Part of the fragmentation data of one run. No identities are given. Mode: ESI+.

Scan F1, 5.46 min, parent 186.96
80.8872,0.047
88.0496,0.161
112.9795,0.023
124.8829,0.277
127.0358,0.029
130.1584,0.085
142.0689,0.023
142.9603,0.441
144.1141,0.022
145.8568,1.000
155.0148,0.049
157.1794,0.076
164.0568,0.088
169.0872,0.427
169.9159,0.061

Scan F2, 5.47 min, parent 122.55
57.0272,0.081
79.0014,0.319
80.9103,0.159
87.8897,0.212
90.0558,0.232
93.0878,0.116
94.0702,0.236
95.0391,0.430
102.0561,0.643
102.9167,0.029
103.8557,0.759
104.9557,1.000
107.0849,0.163
111.8846,0.251

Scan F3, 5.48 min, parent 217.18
72.9637,0.103
98.9027,0.067
111.1206,0.103
127.1337,0.512
129.1544,0.152
145.0790,0.351
146.8563,0.048
154.9452,1.000
170.9824,0.272
172.0296,0.301
172.9897,0.914
174.9058,0.364
175.9027,0.566
189.1303,0.076
191.1570,0.075
199.1326,0.984
200.1541,0.138
201.9778,0.055

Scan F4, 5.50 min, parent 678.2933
327.3174,0.110
377.0461,0.063
397.7861,0.029
426.1658,0.429
443.9946,1.000
527.4626,0.029
531.2059,0.172
554.3174,0.037
593.5836,0.035
642.1233,0.035
643.1518,0.043
660.4061,0.061

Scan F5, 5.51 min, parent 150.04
71.9976,0.038
87.9529,0.060
92.9456,0.020
102.1215,0.020
103.9064,0.124
105.8648,0.423
108.9039,0.053
121.8998,0.108
123.1320,0.048
131.8969,1.000
132.9839,0.494

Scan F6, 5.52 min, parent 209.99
84.0782,0.081
116.1530,0.087
135.9912,0.137
146.1748,0.060
151.1414,0.099
154.0177,0.261
164.1885,0.149
165.1307,0.098
166.1600,0.058
168.9358,1.000
173.7888,0.116
175.1246,0.105
182.0740,0.087
183.0737,0.174
191.1014,0.410
191.7951,0.357
193.1015,0.878
194.1112,0.561

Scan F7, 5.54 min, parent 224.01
93.0798,0.148
134.9793,0.047
163.1477,0.050
163.9990,0.047
165.0483,0.499
166.8389,0.063
176.9665,0.810
177.9109,0.990
181.1781,0.033
182.8543,1.000
197.1486,0.059
200.8039,0.094
205.2495,0.069
206.0904,0.119
207.2269,0.211
208.1622,0.136
209.1958,0.047
224.0139,0.136

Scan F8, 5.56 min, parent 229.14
82.9029,0.028
109.0107,0.022
110.9111,0.047
122.9693,0.027
129.0069,0.230
141.0345,0.027
146.9953,0.353
151.0491,0.032
172.9989,0.021
183.0370,0.037
186.1274,0.030
186.8467,0.052
188.0406,0.098
193.1581,0.076
210.9953,1.000
211.9892,0.043

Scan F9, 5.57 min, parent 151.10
62.9520,0.028
88.8739,0.784
106.9926,0.109
109.9194,0.469
123.1157,0.033
127.8975,0.026
130.1374,1.000
133.0040,0.562

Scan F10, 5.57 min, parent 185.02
96.9788,0.037
111.0506,0.072
115.0684,0.025
126.0476,0.038
133.9301,0.032
139.0849,0.025
139.8678,0.033
140.8657,0.417
141.9752,0.048
143.0185,0.036
143.8863,1.000
148.9803,0.123
153.1744,0.023
157.1415,0.031
158.0672,0.029
162.0303,0.050
167.0148,0.751
168.0792,0.061

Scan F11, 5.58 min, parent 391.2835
149.0697,0.731
150.0018,1.000
150.9909,0.337
167.1133,0.031
168.1239,0.225
168.9365,0.067
170.1428,0.079
184.9413,0.034
259.0947,0.142
262.2683,0.078
280.3279,0.374
281.1180,0.747
303.1644,0.172
322.0665,0.097
346.9902,0.205
351.8849,0.029
358.0353,0.055
375.9397,0.193

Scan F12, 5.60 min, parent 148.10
79.0236,0.035
87.9149,0.041
101.9563,0.227
112.1120,0.047
118.9560,0.043
129.9577,1.000
131.0815,0.059
136.0620,0.159

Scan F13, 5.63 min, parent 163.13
73.0295,0.106
88.9504,0.146
90.9451,0.245
107.0096,0.348
117.1250,0.030
119.0149,0.026
119.8866,0.099
120.9193,1.000
132.8286,0.026
135.1536,0.027
139.9756,0.070
145.0313,0.197

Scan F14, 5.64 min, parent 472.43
222.2002,0.115
243.2520,0.224
262.0833,0.030
315.1249,0.070
354.4167,0.029
383.2112,0.054
408.2506,0.243
412.8769,0.158
426.7168,0.313
427.2955,1.000
430.6730,0.235
437.1297,0.098
441.0000,0.031
445.0370,0.112
454.9105,0.377

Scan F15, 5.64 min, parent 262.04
124.1182,0.022
191.1180,0.031
204.0325,0.031
204.9950,0.028
215.9206,0.100
216.9960,0.038
219.0237,0.097
219.9448,0.277
220.9312,0.233
226.8973,0.034
228.9754,0.050
242.9741,0.031
244.1327,0.096
245.0512,1.000
255.8654,0.036

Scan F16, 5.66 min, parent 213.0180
80.9489,0.039
87.9566,0.140
94.9518,0.061
119.0628,0.024
121.0364,0.044
139.1426,0.022
148.9194,0.026
163.1001,0.103
166.8315,1.000
168.1847,0.047
169.0702,0.044
171.8741,0.181
177.0209,0.105
181.0683,0.032
183.8734,0.035
194.0716,0.060
195.0463,0.388
195.9801,0.049

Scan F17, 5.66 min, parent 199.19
69.0180,0.050
80.9167,0.050
82.9094,0.097
83.9707,0.070
93.9938,0.046
95.9921,0.059
97.0750,0.082
98.0327,0.098
107.1200,0.040
111.0242,0.114
112.0647,0.047
115.0462,0.040
122.0848,0.048
156.9270,0.043
157.9411,1.000
163.1063,0.068
180.9368,0.325
182.0900,0.090

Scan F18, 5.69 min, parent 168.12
98.1245,0.038
108.0583,0.038
108.9286,0.024
111.0033,0.079
112.0207,0.198
121.9042,0.025
125.1556,0.029
125.8409,0.462
126.8955,0.672
138.1742,0.027
140.0943,0.074
141.1881,0.112
147.1515,0.023
149.9267,1.000
150.9868,0.931
162.0146,0.024

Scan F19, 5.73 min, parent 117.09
61.0019,0.028
70.9354,0.141
71.9037,0.141
73.0646,0.052
74.8952,1.000
76.0048,0.104
84.0730,0.072
87.0240,0.085
88.9542,0.100
95.9746,0.316
99.0090,0.462
100.0641,0.544

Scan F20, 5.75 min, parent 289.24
145.0467,0.275
156.8645,0.112
169.0290,0.096
194.9579,0.095
199.1418,0.059
224.8636,0.089
226.2250,0.066
242.8470,0.302
245.2822,0.059
246.9846,0.204
247.7869,0.475
251.0035,0.167
252.8325,0.096
257.0447,0.083
260.8438,0.131
266.2632,0.192
271.0614,1.000
272.2802,0.214

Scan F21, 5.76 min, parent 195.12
132.9677,0.129
135.0782,0.033
135.9177,0.029
138.0542,0.096
152.9100,0.047
153.8897,1.000
163.0545,0.021
167.1466,0.020
176.9850,0.110
178.0944,0.021

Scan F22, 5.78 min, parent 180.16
87.8756,0.079
90.0318,0.184
98.1257,0.106
109.0627,0.266
120.1164,0.159
121.0000,0.036
133.8250,0.148
136.0439,0.075
137.0523,0.305
138.1305,0.137
138.9454,0.494
142.0255,0.106
152.0490,0.743
153.0996,0.615
156.8727,0.121
159.1035,0.421
162.1153,1.000
162.9697,0.716

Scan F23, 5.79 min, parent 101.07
59.8963,1.000
72.9757,0.129
74.0176,0.061
82.9279,0.456
83.9682,0.040

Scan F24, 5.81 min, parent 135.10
72.9200,0.476
88.9361,1.000
116.9270,0.583

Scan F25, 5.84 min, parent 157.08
58.0659,0.041
74.9690,0.032
92.9423,0.024
96.9958,0.180
99.0068,0.045
100.0695,0.084
110.9301,0.118
113.1098,0.083
113.9553,0.076
114.9562,0.051
115.9039,0.999
121.0909,0.040
128.9633,0.060
129.9038,0.026
138.9720,1.000
145.0490,0.045

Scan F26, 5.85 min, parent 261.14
85.9642,0.279
132.0098,1.000
198.0178,0.035
218.9213,0.285
219.9746,0.064
243.1019,0.090
244.0695,0.264

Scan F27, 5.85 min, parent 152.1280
109.0115,0.040
111.0892,0.035
111.9405,0.081
123.0409,0.037
125.0344,0.212
126.0981,0.037
132.0464,0.038
134.9535,0.314
136.0195,1.000

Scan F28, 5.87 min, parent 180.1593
107.0460,0.100
119.0367,0.159
121.8748,0.096
123.9704,0.039
125.9752,0.135
134.9863,0.496
136.9664,0.248
138.1560,0.103
139.0243,0.437
141.0727,0.328
145.0149,0.271
148.9819,0.079
154.0647,0.295
158.0066,0.056
160.1635,0.112
163.1181,1.000
164.1007,0.232
166.1980,0.053

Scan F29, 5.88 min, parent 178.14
72.0314,0.061
74.0715,0.025
87.8762,1.000
90.9783,0.033
115.9033,0.597
122.0196,0.069
123.9267,0.028
125.0534,0.042
132.0043,0.129
135.9293,0.046
137.0115,0.045
142.0304,0.029
150.0192,0.188
157.9490,0.171
159.8099,0.061
161.0719,0.199
168.9850,0.113
172.9029,0.055

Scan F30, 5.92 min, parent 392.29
148.9941,1.000
149.8649,0.429
167.0335,0.214
168.0763,0.105
260.8854,0.035
278.8775,0.169
279.9768,0.212
289.9797,0.022
351.2716,0.066

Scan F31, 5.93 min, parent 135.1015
73.9017,0.470
88.9055,0.500
89.9001,1.000
117.9712,0.846

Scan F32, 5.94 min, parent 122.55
80.9305,0.662
82.0148,0.347
94.8776,1.000
104.0457,0.832
105.0084,0.246

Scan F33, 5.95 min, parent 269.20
81.0517,0.038
96.8671,0.032
123.1498,0.035
135.0305,1.000
154.9918,0.030
156.9720,0.106
185.1143,0.032
196.9775,0.049
199.0791,0.032
202.8941,0.059
213.1809,0.035
223.2390,0.084
225.2190,0.079
227.9461,0.197
231.0228,0.091
233.0252,0.416
251.0851,0.497
251.9242,0.033

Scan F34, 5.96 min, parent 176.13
76.9597,0.038
88.9577,0.051
125.1436,0.042
129.9478,0.101
133.9625,0.057
134.9552,0.029
146.0803,1.000
148.9269,0.053
154.8660,0.279
157.9601,0.331
159.0044,0.091
164.2129,0.024
166.9823,0.574
172.8418,0.022

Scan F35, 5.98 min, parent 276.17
158.0376,0.030
165.8731,0.030
173.0341,0.022
199.1300,0.048
215.0320,0.023
229.8445,0.039
232.9085,0.035
234.9229,1.000
258.1184,0.154
258.9582,0.116

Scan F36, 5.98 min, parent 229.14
101.0375,0.037
109.1186,0.055
114.9035,0.030
123.1154,0.053
129.0545,0.181
141.1123,0.046
146.8721,0.257
150.9998,0.042
170.0806,0.035
170.9746,0.034
183.9514,0.023
187.0111,0.070
187.8253,0.173
193.1568,0.098
205.1140,0.038
211.0908,1.000
211.9679,0.023
219.9576,0.042

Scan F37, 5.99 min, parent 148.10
67.9167,0.022
86.0516,0.263
87.9717,0.054
94.8685,0.051
102.0330,0.448
103.0148,0.086
103.9621,0.084
104.9561,0.029
105.9490,0.070
108.0154,0.131
121.0738,0.153
128.0239,0.065
130.0532,1.000
131.0756,0.299
135.9942,0.201

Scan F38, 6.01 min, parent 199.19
68.9667,0.050
81.0120,0.034
83.0189,0.109
84.0894,0.075
95.0861,0.049
97.0312,0.073
97.9494,0.053
107.9595,0.031
111.0654,0.037
114.1271,0.035
115.0687,0.034
121.0729,0.042
139.0261,0.033
157.0418,0.060
157.9217,1.000
163.1361,0.109
181.0972,0.208
190.1424,0.036

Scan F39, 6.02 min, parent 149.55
67.0344,0.281
79.0741,0.130
80.8696,0.130
87.9301,0.099
103.0833,0.028
104.0196,0.170
104.8641,0.228
106.0111,1.000
108.8833,0.098
114.0833,0.025
121.0057,0.240
121.9623,0.309
122.8358,0.052
126.9578,0.068
129.1202,0.049
130.9703,0.984
131.9472,0.538

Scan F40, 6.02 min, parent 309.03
100.9557,0.031
165.0003,0.039
193.1091,0.045
225.1207,0.036
235.2594,0.056
238.8836,0.123
250.1113,0.048
251.1263,0.037
262.9841,1.000
266.3304,0.073
267.8800,0.449
272.9905,0.172
280.3348,0.064
282.7420,0.068
290.0883,0.150
291.0925,0.091
292.1381,0.175
293.9972,0.072

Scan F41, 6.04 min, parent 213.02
87.9871,0.204
90.9884,0.036
95.0455,0.049
99.0485,0.057
120.9224,0.045
126.8975,0.024
131.0772,0.108
137.1381,0.030
163.2137,0.109
166.8505,1.000
168.9743,0.051
171.9836,0.244
178.0778,0.026
181.9895,0.032
185.0676,0.025
193.1049,0.063
194.1325,0.069
194.9936,0.513

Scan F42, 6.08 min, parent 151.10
88.9460,1.000
95.0395,0.061
107.0743,0.140
108.8502,0.048
123.0782,0.052
128.0366,0.057
129.9099,0.774
132.9306,0.580
133.8850,0.077
138.1550,0.074
138.9212,0.224

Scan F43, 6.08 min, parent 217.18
73.0016,0.181
90.0125,0.125
110.9128,0.107
125.1135,0.140
126.9649,0.255
128.0797,0.088
144.8847,0.076
147.0653,0.082
155.0880,0.416
161.1776,0.076
171.0227,0.278
172.1377,0.207
173.1300,0.646
175.0155,0.413
175.8699,0.314
199.0647,1.000
200.0331,0.329
205.2431,0.130

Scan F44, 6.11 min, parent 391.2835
149.1442,1.000
150.0388,0.660
150.9979,0.296
166.9843,0.512
167.8535,0.242
248.2725,0.062
261.3151,0.273
262.8789,0.062
280.0125,0.438
281.1856,0.340
293.1699,0.116
322.1621,0.115
336.2771,0.097
351.9800,0.278
355.0713,0.118
356.8767,0.194
362.0971,0.131
375.0704,0.308

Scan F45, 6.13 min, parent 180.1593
60.0000,0.046
88.1247,0.152
104.0333,0.195
112.0602,0.103
118.0292,0.164
119.0033,0.212
121.1207,0.746
134.0526,0.411
136.0341,0.783
137.9604,0.372
139.0058,1.000
152.0430,0.843
161.9602,0.942
163.0069,0.480
165.0121,0.212

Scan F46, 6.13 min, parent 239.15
88.9185,0.383
132.9112,1.000
150.9819,0.077
177.0547,0.222
195.1471,0.078
220.9449,0.050

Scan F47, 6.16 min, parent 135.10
72.9277,0.481
88.8930,1.000
116.9690,0.608

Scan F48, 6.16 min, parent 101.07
57.9590,0.034
58.9194,0.832
72.9935,0.271
73.8749,0.390
80.0579,0.086
83.0168,1.000
84.0757,0.295

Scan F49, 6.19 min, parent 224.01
93.0289,0.082
120.9613,0.106
123.0553,0.063
137.0192,0.053
165.0133,0.759
176.9911,0.542
178.0213,0.406
181.2070,0.076
181.9712,0.056
182.8986,1.000
189.1533,0.084
193.9869,0.063
197.1404,0.096
200.9898,0.065
205.0463,0.153
206.2248,0.166
207.0199,0.154
208.2179,0.063

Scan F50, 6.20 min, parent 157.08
59.0766,0.029
73.0021,0.022
75.1072,0.034
83.9823,0.027
87.0396,0.026
94.9293,0.079
97.0480,0.172
111.0671,0.164
113.0717,0.111
114.0945,0.081
114.8954,0.098
115.8914,0.889
120.9843,0.056
129.1440,0.077
136.9496,0.027
138.9978,1.000
139.9825,0.073
155.0683,0.026

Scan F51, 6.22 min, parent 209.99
108.8650,0.043
126.9571,0.263
136.1761,0.070
138.0368,0.051
149.0667,0.113
150.9066,0.094
165.1131,0.041
166.9064,0.100
168.8946,1.000
173.8777,0.146
182.0081,0.142
186.9364,0.102
192.0795,0.418
193.0147,0.822
194.1076,0.276
195.9853,0.112
201.0336,0.062
207.1422,0.052

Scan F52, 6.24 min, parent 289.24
144.8642,0.314
156.1203,0.054
194.8903,0.254
197.1863,0.162
204.0004,0.129
215.1654,0.095
217.0322,0.069
224.8777,0.059
231.0343,0.063
242.9522,0.919
244.9105,0.193
246.7392,0.087
247.2823,0.088
247.8732,1.000
253.9534,0.052
261.0469,0.275
271.1913,0.519
272.3370,0.201

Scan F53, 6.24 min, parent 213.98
86.8936,0.088
87.9541,0.304
88.9900,0.049
94.9031,0.109
102.1140,0.075
131.0549,0.045
158.0683,0.895
167.9524,0.135
169.0801,0.080
169.9148,0.058
172.0770,0.056
172.7884,1.000
177.1438,0.055
185.0462,0.072
186.2375,0.073
195.0638,0.044
195.9318,0.344
196.9615,0.096

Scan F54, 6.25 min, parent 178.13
87.8886,1.000
115.9766,0.577
131.9716,0.080
137.0390,0.114
141.8354,0.023
149.9317,0.130
158.0392,0.157
159.9645,0.107
160.9064,0.078

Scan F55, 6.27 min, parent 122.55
59.0346,0.158
82.0000,0.088
90.9498,0.123
94.9934,0.916
96.0833,0.077
101.9193,0.432
103.8689,0.496
104.9651,0.190
110.8641,1.000
112.9562,0.191

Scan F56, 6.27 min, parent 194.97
89.0371,0.069
133.1056,0.070
134.9535,0.219
138.0574,0.057
151.1012,0.034
152.8716,0.056
153.8279,1.000
166.0246,0.048
177.1059,0.105
178.0556,0.029

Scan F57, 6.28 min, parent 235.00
145.0250,0.033
153.0742,0.029
175.1303,0.038
179.0594,1.000
185.1513,0.030
189.0628,0.115
193.0180,0.203
193.9045,0.784
199.0550,0.024
214.1405,0.073
217.0176,0.109

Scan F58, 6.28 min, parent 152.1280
90.0428,0.035
91.0152,0.053
92.8606,0.860
107.0618,0.070
109.0065,0.292
109.9095,0.052
111.9905,0.561
123.0344,0.112
124.9483,1.000
125.9077,0.129
131.9349,0.081
133.1057,0.054
135.0496,0.507
136.0011,0.861
140.8168,0.055
144.1049,0.202

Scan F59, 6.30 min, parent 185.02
111.0758,0.036
120.8895,0.029
122.9884,0.035
125.0167,0.038
139.0443,0.027
140.0707,0.038
140.9083,0.333
143.8575,1.000
149.1471,0.033
156.8444,0.060
167.0776,0.476
168.0984,0.070

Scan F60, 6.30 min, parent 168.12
85.1026,0.033
110.0226,0.027
110.9655,0.075
112.0942,0.169
122.0102,0.025
125.8750,0.330
126.8554,0.352
137.9620,0.030
140.0083,0.038
147.1147,0.038
149.8792,0.620
151.0069,1.000
157.0489,0.031
158.8858,0.043

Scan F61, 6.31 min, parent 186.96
80.9363,0.034
87.9899,0.088
96.9046,0.167
114.9279,0.268
130.0907,0.032
137.1395,0.023
141.0337,0.022
142.9916,0.339
143.9562,0.039
145.8702,1.000
154.9926,0.043
163.9243,0.067
165.9817,0.022
167.9818,0.025
168.9820,0.212
170.0092,0.024

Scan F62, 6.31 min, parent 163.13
72.9841,0.117
88.9401,0.109
90.8611,0.209
106.9735,0.200
119.9358,0.073
120.9078,1.000
121.8607,0.199
139.0483,0.061
139.9705,0.089
145.0113,0.120
146.1342,0.028

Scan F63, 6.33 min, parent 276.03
97.0268,0.042
193.0668,0.083
204.2422,0.035
217.0793,1.000
218.1548,0.218
222.1378,0.083
226.0330,0.040
231.0011,0.181
234.0549,0.025
234.8119,0.860
240.9124,0.167
249.1671,0.100
256.1710,0.079
257.1989,0.117
258.0684,0.238
259.0812,0.293

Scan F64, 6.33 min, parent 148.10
72.0833,0.079
102.1056,0.168
105.0594,0.427
116.0771,0.654
120.9692,0.426
129.9647,1.000
131.0884,0.667

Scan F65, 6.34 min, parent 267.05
99.0203,0.153
108.9314,0.149
120.1548,0.421
132.9807,0.094
136.0315,0.191
136.8653,0.120
140.9712,0.122
185.1034,0.272
207.1440,0.180
211.1536,0.316
217.0381,0.088
219.0617,0.093
221.0581,1.000
222.8473,0.087
225.8106,0.958
230.8613,0.124
247.0026,0.082
249.1563,0.537

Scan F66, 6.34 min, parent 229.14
83.1120,0.057
118.1477,0.041
128.9704,0.259
140.9992,0.049
147.0351,0.202
154.9121,0.031
183.0033,0.484
186.9055,0.114
188.0051,0.179
193.0020,0.057
199.0097,0.022
211.0048,1.000
212.0520,0.054

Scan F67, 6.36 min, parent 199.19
69.9310,0.048
82.9990,0.102
84.0928,0.056
85.0737,0.045
94.8739,0.081
95.9327,0.049
97.9887,0.067
107.9429,0.043
111.0186,0.084
112.0494,0.038
121.0248,0.042
122.0716,0.049
125.9379,0.049
152.9436,0.047
157.8906,1.000
163.0898,0.041
181.0255,0.260
182.0850,0.038

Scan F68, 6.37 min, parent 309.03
145.0548,0.028
171.1697,0.124
212.0325,0.051
218.9473,0.079
231.0674,0.069
235.0305,0.030
245.2799,0.156
249.0518,0.036
250.9812,0.088
262.9551,1.000
266.1245,0.029
267.0842,0.266
268.0482,0.650
272.8844,0.310
285.8934,0.087
290.8361,0.505
301.3133,0.090

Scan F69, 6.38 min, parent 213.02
82.8685,0.062
87.9563,0.329
94.9811,0.089
130.8638,0.042
135.0076,0.045
153.1609,0.048
169.1150,0.073
170.1348,0.188
172.0189,0.137
176.0311,0.033
177.0630,0.176
179.0981,0.079
181.0031,0.048
184.2051,0.025
184.7944,0.063
195.0797,1.000
196.2277,0.084
204.0806,0.060

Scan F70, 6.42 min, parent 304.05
143.0858,0.026
204.9573,0.025
213.2001,0.040
214.1560,0.057
228.0241,0.129
248.3024,0.021
257.2737,0.061
260.0336,0.026
262.1166,0.027
262.7903,1.000
280.9860,0.264
286.1508,0.128
287.0110,0.217
289.3291,0.034
294.1161,0.030

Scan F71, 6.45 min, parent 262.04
85.9625,0.219
131.9438,1.000
133.0171,0.089
198.0247,0.076
220.1335,0.040
220.9123,0.035
243.0601,0.087
244.1467,0.264
245.1934,0.052

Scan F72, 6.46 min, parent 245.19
85.9363,1.000
132.0535,0.099
156.8867,0.029
168.9996,0.036
176.9906,0.122
183.0153,0.026
187.0612,0.277
188.9931,0.021
199.0263,0.300
199.9990,0.033
202.8928,0.055
203.8766,0.054
225.0548,0.055
227.0848,0.310

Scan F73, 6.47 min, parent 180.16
60.0745,0.248
83.0289,0.139
88.0269,0.128
105.9566,0.152
118.1570,0.321
120.1345,0.236
121.0019,0.206
124.0945,0.187
135.0833,0.023
137.0453,0.213
138.1344,0.244
139.1221,0.396
153.0487,0.127
156.8333,0.039
160.0254,0.081
162.1053,1.000
163.1721,0.862

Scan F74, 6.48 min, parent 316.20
118.0432,0.022
199.0696,0.324
227.0781,0.028
263.0232,1.000
275.2021,0.041
277.9095,0.021
280.3116,0.035
280.8150,0.069
298.0789,0.319
307.0101,0.047

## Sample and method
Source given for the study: sea water
MS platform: TSQ Vantage (Thermo Scientific)
Material: surface seawater
Method: reverse phase LC, TSQ Vantage SRM, ESI
Setting: coastal bay, surface water
Dataset: MetaboLights MTBLS293 - GNPS Metabolites from surface seawater collected in Narragansett Bay
Accession: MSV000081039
